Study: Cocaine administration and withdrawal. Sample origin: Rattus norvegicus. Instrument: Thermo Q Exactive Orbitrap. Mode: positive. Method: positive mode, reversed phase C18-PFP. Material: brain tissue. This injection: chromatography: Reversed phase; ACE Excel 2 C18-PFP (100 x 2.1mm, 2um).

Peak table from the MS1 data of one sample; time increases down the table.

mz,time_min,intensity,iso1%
346.1,5.29,2.7e4,-
512.1,5.29,2.6e4,-
617.9,5.29,2.5e4,-
514.2,5.29,2.5e4,-
191.2,5.30,7.6e4,-
200.2,5.30,6.2e4,-
399.2,5.30,4.8e4,-
543.4,5.30,3.3e4,-
652.8,5.30,2.6e4,-
466.2,5.30,2.6e4,-
663.5,5.30,2.5e4,-
522.7,5.30,5.2e4,-
619.6,5.30,3.9e4,-
358.2,5.30,3.2e4,-
268.5,5.30,3.0e4,-
340.2,5.31,6.8e4,33
345.2,5.31,5.0e4,-
621.7,5.31,3.2e4,56
691.4,5.31,3.0e4,57
311.3,5.32,2.7e4,-
352.2,5.33,2.7e4,-
273.2,5.33,6.4e4,-
95.5,5.33,4.9e4,-
160.3,5.33,4.6e4,-
641.8,5.33,3.6e4,59
371.3,5.33,3.4e4,-
202.1,5.33,3.1e4,-
665.7,5.33,2.6e4,-
607.4,5.33,2.6e4,-
198.1,5.34,9.1e4,-
551.8,5.34,7.1e4,-
257.0,5.34,5.5e4,-
164.3,5.34,5.3e4,-
252.2,5.34,4.6e4,-
719.3,5.34,4.5e4,-
152.2,5.34,4.0e4,-
428.1,5.34,3.7e4,-
146.2,5.34,3.0e4,-
864.3,5.34,2.7e4,-
357.3,5.35,3.9e4,-
667.6,5.35,3.2e4,-
287.3,5.35,3.0e4,-
260.1,5.35,2.9e4,-
402.3,5.35,2.9e4,-
264.2,5.35,2.8e4,-
462.2,5.35,2.8e4,-
484.4,5.35,2.7e4,-
167.1,5.35,8.5e4,-
401.4,5.35,4.4e4,-
489.5,5.35,3.1e4,-
440.3,5.35,2.8e4,-
157.2,5.35,2.8e4,-
308.2,5.35,2.7e4,-
467.4,5.35,2.5e4,-
304.2,5.36,9.2e4,-
295.2,5.36,6.1e4,-
309.3,5.36,4.5e4,-
305.2,5.36,4.0e4,-
577.5,5.36,2.8e4,-
630.2,5.36,2.5e4,-
400.1,5.37,6.1e4,-
610.2,5.37,6.1e4,-
405.4,5.37,5.9e4,-
822.3,5.37,5.7e4,-
532.4,5.37,5.5e4,-
444.2,5.37,5.4e4,-
488.3,5.37,4.4e4,-
312.3,5.37,4.3e4,-
406.4,5.37,3.5e4,-
613.4,5.37,3.2e4,-
576.5,5.37,2.7e4,-
542.4,5.38,9.8e4,-
637.4,5.38,3.2e4,-
96.1,5.38,1.3e5,-
534.3,5.38,1.2e5,-
533.4,5.38,1.1e5,-
535.4,5.38,1.0e5,40
104.3,5.38,9.6e4,-
471.4,5.38,9.0e4,47
500.2,5.38,7.0e4,-
522.2,5.38,6.8e4,-
537.2,5.38,4.6e4,-
550.2,5.38,3.9e4,-
548.4,5.38,3.9e4,-
567.2,5.38,3.3e4,-
236.3,5.39,9.8e4,-
497.2,5.39,8.5e4,-
494.2,5.39,8.1e4,52
245.2,5.39,7.6e4,-
244.2,5.39,7.0e4,-
523.1,5.39,6.6e4,-
254.1,5.39,6.5e4,-
501.3,5.39,6.4e4,-
228.4,5.39,5.6e4,-
464.3,5.39,5.5e4,-
439.5,5.39,5.3e4,-
521.5,5.39,4.7e4,-
470.2,5.39,3.9e4,-
549.2,5.39,3.5e4,-
514.4,5.39,3.4e4,-
670.3,5.39,2.8e4,-
566.7,5.39,2.7e4,-
246.2,5.40,3.5e4,-
518.4,5.40,3.2e4,-
614.2,5.40,2.5e4,-
541.3,5.40,3.3e4,-
538.2,5.40,3.0e4,-
581.5,5.40,2.7e4,-
316.1,5.41,4.1e4,-
790.3,5.41,3.1e4,-
191.2,5.42,7.1e4,-
373.3,5.42,3.5e4,-
302.2,5.42,3.5e4,-
630.0,5.42,3.4e4,-
568.5,5.42,3.2e4,-
638.2,5.42,3.1e4,-
512.4,5.42,2.7e4,-
494.4,5.43,9.4e4,-
474.4,5.43,3.3e4,-
163.1,5.43,2.6e4,-
317.5,5.43,4.7e4,-
283.2,5.43,3.8e4,-
157.2,5.43,3.7e4,-
480.6,5.43,3.1e4,-
874.4,5.43,3.1e4,-
854.6,5.43,2.8e4,-
715.3,5.43,2.5e4,-
318.1,5.44,8.2e4,-
167.1,5.44,8.2e4,-
114.2,5.44,7.6e4,-
378.3,5.44,7.5e4,-
640.3,5.44,7.3e4,-
641.4,5.44,5.6e4,-
152.2,5.44,4.3e4,-
674.5,5.44,3.8e4,-
723.4,5.44,3.5e4,-
586.2,5.44,3.4e4,56
323.3,5.44,3.2e4,-
718.5,5.44,3.1e4,73
319.2,5.44,3.0e4,-
766.4,5.44,2.7e4,-
762.4,5.44,2.7e4,-
430.5,5.44,2.5e4,-
631.5,5.44,2.5e4,-
822.5,5.45,1.0e5,-
678.4,5.45,7.1e4,-
679.6,5.45,6.3e4,49
544.4,5.45,5.4e4,49
722.4,5.45,4.5e4,-
683.5,5.45,4.4e4,58
498.4,5.45,4.4e4,-
630.4,5.45,3.7e4,-
850.5,5.45,3.0e4,-
727.5,5.45,3.0e4,-
416.3,5.45,2.8e4,-
546.4,5.46,8.8e4,57
634.4,5.46,8.3e4,47
590.4,5.46,8.3e4,-
551.5,5.46,6.8e4,50
591.5,5.46,5.9e4,56
503.4,5.46,5.6e4,-
415.4,5.46,4.8e4,-
639.3,5.46,4.7e4,-
595.4,5.46,4.7e4,-
454.3,5.46,4.5e4,-
459.4,5.46,4.0e4,-
898.5,5.46,3.6e4,-
410.3,5.46,2.9e4,-
582.4,5.46,2.9e4,-
557.5,5.46,2.7e4,-
872.4,5.46,2.6e4,64
499.4,5.46,2.6e4,-
322.2,5.46,2.6e4,-
502.4,5.46,8.2e4,-
463.4,5.46,7.7e4,-
458.4,5.46,6.9e4,-
419.4,5.46,6.7e4,-
414.3,5.46,4.5e4,-
327.4,5.46,3.0e4,-
520.4,5.47,1.2e5,-
399.4,5.47,1.2e5,35
478.3,5.47,8.8e4,51
500.3,5.47,5.6e4,-
689.5,5.47,3.2e4,68
513.5,5.47,2.7e4,-
393.5,5.47,2.5e4,-
585.1,5.48,2.7e4,-
622.2,5.48,2.6e4,-
605.5,5.48,1.2e5,-
272.4,5.48,1.1e5,-
264.3,5.48,1.0e5,-
607.4,5.48,9.4e4,-
606.3,5.48,7.7e4,-
569.3,5.48,7.6e4,46
594.2,5.48,5.2e4,-
273.1,5.48,4.7e4,-
533.7,5.48,4.3e4,-
469.4,5.48,4.0e4,-
586.6,5.48,3.7e4,-
543.5,5.48,3.6e4,-
531.9,5.48,3.4e4,-
516.3,5.48,3.4e4,-
511.6,5.48,3.3e4,-
290.2,5.48,3.3e4,-
621.1,5.48,2.9e4,-
265.1,5.49,7.3e4,-
567.2,5.49,3.8e4,-
375.4,5.50,9.5e4,-
328.3,5.50,2.8e4,-
353.3,5.50,2.8e4,-
429.4,5.50,2.7e4,-
487.5,5.50,2.5e4,-
425.5,5.51,3.9e4,-
443.4,5.51,3.6e4,-
473.4,5.51,3.3e4,-
341.4,5.51,2.9e4,-
430.2,5.51,2.5e4,-
661.3,5.53,5.0e4,44
234.1,5.53,2.5e4,-
642.2,5.53,1.3e5,43
351.3,5.53,8.7e4,22
679.8,5.53,5.3e4,-
663.4,5.53,4.7e4,-
681.1,5.53,4.2e4,-
664.4,5.53,4.1e4,-
329.3,5.53,3.3e4,-
496.4,5.54,8.2e4,-
604.4,5.54,3.5e4,-
420.2,5.54,3.3e4,-
468.3,5.54,3.1e4,-
476.4,5.54,2.7e4,-
603.3,5.54,2.6e4,-
332.1,5.55,1.1e5,-
315.1,5.55,7.8e4,-
292.2,5.55,4.5e4,-
331.1,5.55,4.2e4,-
385.3,5.55,3.7e4,-
413.3,5.55,2.7e4,-
401.4,5.56,1.3e5,37
379.3,5.56,6.0e4,-
330.1,5.56,4.8e4,-
380.3,5.56,3.0e4,-
297.4,5.56,2.7e4,-
680.5,5.56,7.7e4,28
685.6,5.56,3.2e4,-
635.5,5.56,3.1e4,-
544.4,5.57,5.4e4,-
524.5,5.57,4.1e4,-
356.3,5.57,3.1e4,-
665.4,5.57,2.7e4,-
636.2,5.58,1.2e5,44
308.5,5.58,1.1e5,-
325.3,5.58,1.1e5,-
300.5,5.58,1.1e5,-
320.2,5.58,9.9e4,35
316.3,5.58,7.8e4,-
641.4,5.58,7.7e4,-
317.3,5.58,7.5e4,-
502.4,5.58,6.8e4,40
318.2,5.58,6.6e4,-
326.3,5.58,5.5e4,-
677.6,5.58,4.6e4,-
645.6,5.58,3.9e4,-
303.2,5.58,3.7e4,-
270.3,5.58,3.1e4,-
319.2,5.58,2.8e4,-
692.1,5.58,2.7e4,-
96.1,5.58,1.1e5,-
377.4,5.58,1.1e5,-
308.3,5.58,8.1e4,-
355.2,5.58,6.3e4,-
638.3,5.58,4.1e4,-
309.1,5.58,3.9e4,-
692.9,5.58,2.6e4,-
422.2,5.59,7.2e4,38
693.3,5.59,4.2e4,48
297.2,5.59,3.4e4,-
296.3,5.60,4.6e4,-
333.2,5.60,4.2e4,-
301.3,5.60,3.8e4,-
614.0,5.60,3.4e4,61
668.1,5.61,7.7e4,-
335.3,5.61,6.2e4,-
824.5,5.61,4.2e4,32
821.9,5.61,3.9e4,-
427.4,5.61,3.5e4,-
449.6,5.61,3.8e4,-
271.3,5.61,2.9e4,-
521.7,5.61,2.9e4,-
639.4,5.61,2.6e4,-
456.4,5.63,4.5e4,-
461.5,5.63,3.0e4,-
256.4,5.64,8.9e4,-
398.2,5.64,4.8e4,-
457.5,5.64,3.9e4,-
166.1,5.64,3.4e4,-
157.2,5.64,3.1e4,-
403.4,5.64,2.9e4,-
823.5,5.65,7.8e4,-
465.1,5.65,3.1e4,-
343.0,5.66,1.0e5,-
565.2,5.66,8.1e4,34
563.3,5.66,6.4e4,49
346.2,5.66,6.3e4,-
341.0,5.66,5.5e4,-
351.3,5.66,5.2e4,-
547.3,5.66,5.2e4,-
370.5,5.66,4.8e4,-
656.3,5.66,3.9e4,-
831.7,5.66,3.8e4,-
680.5,5.66,3.7e4,-
749.6,5.66,3.6e4,-
567.4,5.66,3.0e4,-
591.2,5.66,2.9e4,-
552.9,5.66,2.8e4,-
464.3,5.66,2.8e4,-
903.8,5.66,2.5e4,89
345.1,5.66,8.3e4,-
336.5,5.66,8.0e4,-
342.2,5.66,7.0e4,-
325.3,5.66,4.3e4,-
760.5,5.66,4.2e4,-
340.3,5.66,4.1e4,-
827.7,5.66,3.6e4,57
552.5,5.66,3.5e4,-
713.3,5.66,3.4e4,61
647.5,5.66,3.3e4,-
906.0,5.66,3.3e4,-
732.6,5.66,2.8e4,-
480.3,5.66,2.7e4,-
738.4,5.66,2.7e4,-
687.6,5.66,2.6e4,-
689.5,5.66,2.5e4,-
708.3,5.67,7.8e4,51
352.3,5.67,3.8e4,-
690.2,5.67,2.9e4,-
476.2,5.67,2.8e4,-
907.5,5.67,2.8e4,53
282.5,5.68,5.3e4,-
718.3,5.68,5.2e4,66
331.2,5.68,4.9e4,-
356.2,5.68,3.4e4,-
479.3,5.68,3.3e4,-
661.7,5.68,2.8e4,-
654.5,5.68,2.6e4,-
513.4,5.68,2.6e4,-
603.7,5.68,2.5e4,-
327.3,5.69,1.0e5,-
361.2,5.69,4.9e4,-
305.3,5.69,4.6e4,-
359.3,5.69,3.8e4,-
363.3,5.69,2.8e4,-
192.2,5.69,3.6e4,-
360.2,5.69,2.9e4,-
864.6,5.70,3.0e4,64
640.4,5.70,2.7e4,-
373.5,5.71,7.1e4,-
96.0,5.71,6.8e4,-
357.3,5.71,6.6e4,38
614.7,5.71,3.9e4,-
339.3,5.71,3.5e4,-
592.4,5.71,2.5e4,-
873.5,5.71,2.5e4,-
734.6,5.72,8.6e4,39
337.2,5.72,7.7e4,35
878.8,5.72,3.8e4,72
642.9,5.72,3.6e4,-
367.3,5.72,3.6e4,-
615.7,5.72,3.4e4,-
366.3,5.72,3.0e4,-
298.2,5.72,2.7e4,-
692.3,5.72,2.6e4,-
353.3,5.73,7.2e4,-
548.1,5.73,3.4e4,-
889.6,5.73,2.9e4,-
549.3,5.73,2.9e4,-
890.6,5.73,2.8e4,-
617.6,5.73,2.5e4,56
538.2,5.75,4.6e4,-
721.2,5.76,1.2e5,53
389.3,5.76,3.6e4,-
361.2,5.76,3.5e4,-
821.8,5.76,3.2e4,-
282.2,5.76,2.8e4,-
308.2,5.77,3.7e4,-
720.5,5.77,2.8e4,-
440.2,5.77,2.6e4,-
288.9,5.77,3.3e4,-
315.1,5.79,5.9e4,-
324.3,5.79,2.6e4,-
300.2,5.80,8.2e4,31
305.3,5.80,3.1e4,-
191.2,5.80,7.2e4,-
234.1,5.80,3.2e4,-
332.1,5.81,5.5e4,33
274.3,5.81,3.2e4,-
268.9,5.82,3.4e4,-
282.9,5.83,4.8e4,-
375.1,5.83,4.0e4,-
167.1,5.84,1.1e5,21
